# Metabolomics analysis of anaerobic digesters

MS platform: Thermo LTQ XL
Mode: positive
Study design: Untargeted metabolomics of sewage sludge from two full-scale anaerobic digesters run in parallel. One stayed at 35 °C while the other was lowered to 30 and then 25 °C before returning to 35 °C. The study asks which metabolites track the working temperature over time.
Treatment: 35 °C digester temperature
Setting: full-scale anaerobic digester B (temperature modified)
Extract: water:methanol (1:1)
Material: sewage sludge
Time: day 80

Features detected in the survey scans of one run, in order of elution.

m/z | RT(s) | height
81.044 | 1269 | 1.2e4
458.348 | 1269 | 1.4e4
326.066 | 1270 | 1.4e4
146.093 | 1271 | 2.6e4
165.109 | 1272 | 3.0e5
268.102 | 1272 | 1.5e4
507.328 | 1272 | 1.1e4
222.005 | 1272 | 1.0e4
64.015 | 1273 | 3.4e5
372.346 | 1273 | 1.0e4
256.973 | 1273 | 8.0e3
399.999 | 1273 | 7.9e3
286.106 | 1274 | 2.0e4
414.323 | 1274 | 1.3e4
286.122 | 1274 | 1.2e4
158.012 | 1275 | 2.4e4
79.990 | 1276 | 8.0e3
56.049 | 1277 | 9.5e3
204.015 | 1277 | 9.0e3
81.987 | 1278 | 2.7e4
183.047 | 1278 | 1.1e4
358.367 | 1278 | 1.4e4
306.263 | 1278 | 1.1e4
61.047 | 1279 | 9.0e3
364.091 | 1280 | 1.8e4
64.015 | 1281 | 3.8e5
286.119 | 1281 | 2.7e4
222.163 | 1281 | 8.8e3
267.171 | 1281 | 8.7e3
567.328 | 1281 | 8.4e3
158.987 | 1281 | 8.1e3
286.107 | 1282 | 1.9e4
164.079 | 1282 | 1.6e4
206.991 | 1283 | 1.0e4
391.284 | 1284 | 9.2e3
165.109 | 1286 | 2.7e5
164.140 | 1286 | 1.6e4
268.102 | 1286 | 1.5e4
124.086 | 1286 | 1.3e4
81.044 | 1286 | 9.3e3
194.117 | 1286 | 8.0e3
60.057 | 1287 | 1.1e4
288.117 | 1287 | 1.1e4
64.015 | 1287 | 3.6e5
164.115 | 1287 | 2.6e4
406.202 | 1287 | 1.2e4
286.108 | 1288 | 1.4e4
309.098 | 1288 | 9.5e3
165.109 | 1289 | 2.8e5
158.012 | 1289 | 1.9e4
105.042 | 1290 | 1.1e4
158.984 | 1290 | 1.1e4
330.336 | 1290 | 1.0e4
199.180 | 1290 | 7.9e3
378.321 | 1291 | 8.7e3
195.122 | 1291 | 8.2e3
64.015 | 1292 | 3.8e5
286.107 | 1294 | 1.1e4
114.091 | 1294 | 1.1e4
286.121 | 1296 | 1.4e4
164.049 | 1296 | 2.2e4
455.347 | 1296 | 1.2e4
98.975 | 1296 | 7.7e3
200.022 | 1297 | 4.2e5
192.141 | 1297 | 4.0e4
60.044 | 1298 | 3.7e5
140.001 | 1300 | 1.3e5
178.125 | 1300 | 2.4e4
212.086 | 1300 | 1.2e4
217.104 | 1300 | 1.1e4
325.069 | 1301 | 1.0e4
81.987 | 1302 | 2.5e4
120.966 | 1302 | 1.8e4
356.352 | 1302 | 8.1e3
181.028 | 1303 | 1.4e5
286.107 | 1303 | 1.6e4
83.060 | 1303 | 9.9e3
151.096 | 1304 | 7.6e3
155.154 | 1305 | 9.9e3
207.159 | 1305 | 9.5e3
192.141 | 1306 | 4.9e4
546.398 | 1306 | 1.0e4
105.042 | 1306 | 1.4e4
420.280 | 1306 | 8.6e3
146.094 | 1307 | 2.3e4
178.125 | 1308 | 2.7e4
326.068 | 1308 | 1.1e4
328.320 | 1308 | 8.3e3
114.091 | 1309 | 7.9e3
286.119 | 1311 | 2.6e4
330.336 | 1311 | 1.0e4
224.128 | 1312 | 8.4e3
286.107 | 1313 | 1.6e4
195.122 | 1313 | 8.4e3
104.107 | 1314 | 9.2e3
306.263 | 1314 | 9.2e3
165.113 | 1314 | 4.2e5
64.015 | 1314 | 3.1e5
164.106 | 1314 | 9.9e4
81.987 | 1314 | 2.7e4
164.140 | 1314 | 1.5e4
384.082 | 1314 | 9.6e3
155.154 | 1315 | 8.1e3
166.116 | 1317 | 9.2e3
96.921 | 1318 | 1.3e4
165.109 | 1319 | 3.2e5
166.106 | 1319 | 2.0e5
326.066 | 1320 | 1.4e4
144.982 | 1320 | 1.3e4
194.117 | 1320 | 7.9e3
117.113 | 1321 | 3.4e4
98.975 | 1321 | 8.7e3
286.108 | 1322 | 7.9e3
60.057 | 1322 | 7.7e3
286.122 | 1323 | 1.3e4
60.044 | 1324 | 3.4e5
123.091 | 1324 | 4.0e5
192.141 | 1325 | 4.1e4
64.015 | 1326 | 3.1e5
104.992 | 1326 | 9.8e3
131.162 | 1326 | 7.7e3
114.091 | 1327 | 1.9e4
325.072 | 1327 | 1.4e4
195.122 | 1327 | 9.7e3
164.106 | 1328 | 6.3e4
146.980 | 1328 | 1.2e4
60.044 | 1330 | 4.1e5
288.116 | 1330 | 1.8e4
241.049 | 1330 | 7.6e3
146.094 | 1331 | 1.6e4
242.087 | 1331 | 1.5e4
166.116 | 1333 | 7.9e3
64.015 | 1334 | 3.8e5
74.096 | 1334 | 1.1e5
101.070 | 1334 | 9.7e4
204.141 | 1334 | 1.2e4
114.892 | 1334 | 9.7e3
199.180 | 1334 | 8.3e3
165.109 | 1334 | 3.2e5
435.250 | 1334 | 2.1e4
105.042 | 1334 | 1.0e4
167.110 | 1336 | 9.9e3
146.099 | 1337 | 1.2e4
268.101 | 1337 | 9.2e3
399.999 | 1337 | 7.9e3
60.057 | 1338 | 8.9e3
609.175 | 1339 | 9.2e3
459.350 | 1339 | 8.1e3
60.044 | 1340 | 3.8e5
164.124 | 1340 | 1.2e4
411.322 | 1340 | 8.9e3
391.283 | 1341 | 1.4e4
286.121 | 1342 | 2.1e4
286.106 | 1342 | 1.9e4
104.107 | 1342 | 9.0e3
123.091 | 1344 | 4.0e5
247.209 | 1344 | 8.9e3
243.287 | 1345 | 7.9e3
151.096 | 1346 | 8.8e3
64.015 | 1347 | 3.3e5
326.066 | 1347 | 1.3e4
406.202 | 1347 | 1.1e4
328.321 | 1347 | 7.8e3
325.073 | 1348 | 1.5e4
268.103 | 1348 | 1.2e4
131.162 | 1349 | 1.0e4
182.031 | 1350 | 7.6e3
123.091 | 1352 | 3.5e5
60.044 | 1352 | 4.2e5
224.128 | 1352 | 9.8e3
358.367 | 1353 | 1.1e4
64.015 | 1354 | 3.0e5
455.349 | 1355 | 9.9e3
164.106 | 1356 | 7.8e4
165.109 | 1359 | 2.8e5
164.140 | 1360 | 1.3e4
164.126 | 1360 | 8.7e3
60.044 | 1361 | 4.0e5
123.091 | 1361 | 3.9e5
74.096 | 1361 | 8.5e4
118.086 | 1361 | 6.6e4
81.987 | 1361 | 2.5e4
146.093 | 1361 | 1.8e4
286.106 | 1362 | 1.3e4
372.347 | 1362 | 1.0e4
286.120 | 1363 | 2.1e4
164.079 | 1364 | 1.6e4
288.117 | 1364 | 1.3e4
146.980 | 1365 | 9.3e3
165.109 | 1367 | 2.8e5
124.095 | 1367 | 8.0e3
64.015 | 1368 | 3.0e5
114.892 | 1369 | 1.1e4
146.094 | 1370 | 2.4e4
120.966 | 1370 | 1.3e4
60.057 | 1372 | 1.0e4
164.099 | 1372 | 1.5e4
268.102 | 1372 | 1.2e4
105.042 | 1374 | 1.3e4
104.992 | 1374 | 1.2e4
286.122 | 1374 | 1.1e4
263.178 | 1374 | 8.6e3
326.067 | 1378 | 1.2e4
60.044 | 1379 | 3.9e5
123.091 | 1379 | 3.4e5
118.086 | 1379 | 9.2e4
286.108 | 1379 | 1.9e4
482.405 | 1379 | 8.3e3
114.091 | 1382 | 1.7e4
178.125 | 1382 | 2.1e4
146.093 | 1382 | 1.6e4
204.994 | 1384 | 7.8e3
287.116 | 1385 | 9.2e4
438.378 | 1385 | 8.7e3
60.044 | 1386 | 3.3e5
164.103 | 1386 | 2.7e4
104.106 | 1386 | 1.0e4
164.113 | 1387 | 6.9e4
146.099 | 1390 | 1.1e4
194.117 | 1390 | 8.0e3
114.091 | 1391 | 1.4e4
268.103 | 1391 | 1.3e4
81.987 | 1392 | 2.5e4
164.116 | 1392 | 2.6e4
286.120 | 1392 | 2.2e4
60.044 | 1393 | 3.7e5
123.091 | 1393 | 3.1e5
118.086 | 1394 | 9.8e4
165.964 | 1394 | 7.7e3
74.096 | 1396 | 7.9e4
449.216 | 1396 | 9.1e3
217.104 | 1396 | 8.3e3
81.987 | 1397 | 1.6e4
164.098 | 1398 | 1.2e4
195.122 | 1398 | 8.2e3
288.118 | 1399 | 9.4e3
56.049 | 1399 | 8.3e3
609.175 | 1400 | 8.3e3
64.015 | 1401 | 2.7e5
170.128 | 1401 | 2.4e4
120.966 | 1401 | 2.2e4
166.114 | 1401 | 1.7e4
151.096 | 1401 | 9.3e3
64.015 | 1403 | 2.5e5
164.104 | 1404 | 2.9e4
286.120 | 1405 | 1.2e4
165.109 | 1406 | 2.5e5
268.103 | 1406 | 1.1e4
64.015 | 1407 | 2.7e5
81.987 | 1409 | 2.1e4
268.097 | 1409 | 1.5e4
81.044 | 1409 | 1.2e4
326.066 | 1409 | 1.0e4
60.044 | 1410 | 4.0e5
151.096 | 1411 | 8.2e3
167.110 | 1411 | 1.0e4
399.999 | 1411 | 9.4e3
268.099 | 1412 | 1.1e4
325.072 | 1412 | 1.0e4
302.305 | 1414 | 1.4e4
164.120 | 1414 | 1.2e4
281.188 | 1414 | 9.6e3
164.116 | 1415 | 2.3e4
164.140 | 1415 | 1.3e4
64.015 | 1416 | 2.4e5
112.895 | 1418 | 2.5e4
123.091 | 1419 | 2.5e5
60.044 | 1420 | 3.5e5
165.109 | 1421 | 2.3e5
268.096 | 1421 | 1.4e4
222.163 | 1421 | 1.4e4
546.398 | 1421 | 1.0e4
330.336 | 1421 | 9.4e3
96.921 | 1421 | 1.3e4
204.141 | 1421 | 8.7e3
123.091 | 1424 | 2.3e5
146.093 | 1424 | 1.7e4
286.108 | 1427 | 1.2e4
286.121 | 1427 | 1.1e4
83.060 | 1427 | 9.8e3
358.367 | 1428 | 1.4e4
56.049 | 1428 | 7.5e3
60.044 | 1429 | 3.7e5
64.015 | 1430 | 2.9e5
326.068 | 1430 | 1.0e4
60.044 | 1431 | 3.3e5
104.992 | 1431 | 1.3e4
609.175 | 1431 | 9.4e3
146.099 | 1431 | 9.0e3
415.324 | 1431 | 8.2e3
81.987 | 1433 | 2.0e4
165.109 | 1434 | 2.0e5
164.117 | 1434 | 1.5e4
104.106 | 1434 | 1.0e4
146.094 | 1435 | 1.4e4
325.072 | 1435 | 1.2e4
326.065 | 1435 | 8.0e3
60.044 | 1436 | 3.6e5
164.114 | 1436 | 3.4e4
60.044 | 1439 | 3.6e5
123.091 | 1439 | 2.2e5
164.103 | 1439 | 1.8e4
118.086 | 1441 | 9.8e4
64.015 | 1442 | 2.3e5
279.158 | 1442 | 1.3e4
60.057 | 1442 | 1.3e4
268.103 | 1442 | 1.3e4
394.352 | 1442 | 9.6e3
286.118 | 1444 | 2.4e4
164.120 | 1444 | 1.1e4
114.091 | 1445 | 1.4e4
60.044 | 1446 | 3.6e5
64.015 | 1446 | 2.5e5
325.072 | 1446 | 1.0e4
165.109 | 1448 | 1.8e5
118.086 | 1448 | 9.0e4
268.097 | 1448 | 2.0e4
117.113 | 1449 | 7.9e4
105.042 | 1449 | 9.6e3
114.091 | 1450 | 1.6e4
345.169 | 1450 | 1.1e4
82.970 | 1450 | 9.6e3
123.091 | 1451 | 1.8e5
79.989 | 1452 | 4.1e5
88.075 | 1453 | 7.9e4
96.921 | 1455 | 1.3e4
325.072 | 1457 | 1.1e4
112.895 | 1458 | 2.8e4
59.059 | 1458 | 2.5e4
64.015 | 1460 | 2.7e5
435.250 | 1461 | 8.3e3
164.103 | 1462 | 1.5e4
382.028 | 1462 | 1.4e4
120.966 | 1462 | 1.4e4
325.072 | 1464 | 1.3e4
146.094 | 1464 | 1.1e4
164.140 | 1465 | 8.9e3
164.099 | 1465 | 8.0e3
64.015 | 1466 | 2.5e5
326.066 | 1466 | 1.0e4
79.989 | 1469 | 3.7e5
164.106 | 1471 | 3.6e4
326.066 | 1471 | 1.0e4
166.112 | 1471 | 9.8e3
286.106 | 1472 | 1.1e4
166.113 | 1473 | 9.1e3
81.044 | 1473 | 8.8e3
60.044 | 1474 | 3.7e5
64.015 | 1474 | 2.5e5
164.103 | 1475 | 1.7e4
286.118 | 1475 | 2.1e4
83.060 | 1477 | 9.3e3
64.015 | 1478 | 2.2e5
104.992 | 1478 | 8.6e3
114.091 | 1479 | 1.4e4
120.966 | 1479 | 1.2e4
164.113 | 1482 | 1.8e4
81.987 | 1482 | 1.7e4
60.057 | 1482 | 8.1e3
286.118 | 1484 | 1.6e4
286.121 | 1484 | 9.5e3
96.921 | 1485 | 1.4e4
326.067 | 1485 | 1.1e4
81.044 | 1485 | 9.6e3
64.015 | 1489 | 2.6e5
96.921 | 1489 | 1.7e4
104.992 | 1490 | 1.8e4
60.044 | 1494 | 3.3e5
